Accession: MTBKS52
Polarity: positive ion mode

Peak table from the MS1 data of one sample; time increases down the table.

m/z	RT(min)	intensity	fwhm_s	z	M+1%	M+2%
450.360	15.36	1.8e1	5	-	-	-
620.566	15.37	4.6e1	18	-	-	-
624.595	15.37	3.0e1	6	-	-	-
549.493	15.37	2.5e1	3	-	-	-
552.513	15.37	6.8e1	15	-	-	-
623.589	15.37	2.5e1	4	-	-	-
485.253	15.37	1.9e1	5	-	-	-
229.136	15.37	1.6e1	5	-	-	-
244.881	15.37	1.5e1	9	-	-	-
580.539	15.38	5.3e1	7	-	-	-
596.567	15.38	4.8e1	6	-	-	-
652.626	15.38	2.8e1	9	-	-	-
572.474	15.38	2.3e1	6	-	-	-
618.557	15.39	5.2e1	5	-	-	-
574.499	15.39	4.4e1	12	-	-	-
644.580	15.39	3.2e1	3	1	38	-
496.458	15.39	2.9e1	6	-	-	-
686.593	15.39	2.7e1	6	-	-	-
561.490	15.39	2.3e1	6	-	-	-
786.445	15.39	1.3e1	4	-	-	-
578.527	15.40	5.4e1	13	-	-	-
662.605	15.40	3.8e1	18	-	-	-
498.463	15.40	3.2e1	5	-	-	-
572.484	15.40	2.2e1	4	-	-	-
631.563	15.40	2.1e1	11	-	-	-
704.652	15.40	2.0e1	8	-	-	-
550.496	15.41	7.4e1	17	-	-	-
678.648	15.41	2.7e1	5	-	-	-
672.586	15.41	2.5e1	5	-	-	-
621.579	15.41	2.4e1	5	-	-	-
558.475	15.41	1.8e1	4	-	-	-
508.456	15.42	5.2e1	12	1	51	-
568.545	15.42	4.5e1	10	-	-	-
146.983	15.42	3.1e1	23	-	-	-
532.452	15.42	2.8e1	5	-	-	-
782.507	15.42	1.8e1	6	-	-	-
504.431	15.42	1.4e1	2	-	-	-
182.969	15.42	7.1e1	11	-	-	-
580.547	15.42	5.3e1	3	-	-	-
619.564	15.42	2.9e1	3	-	-	-
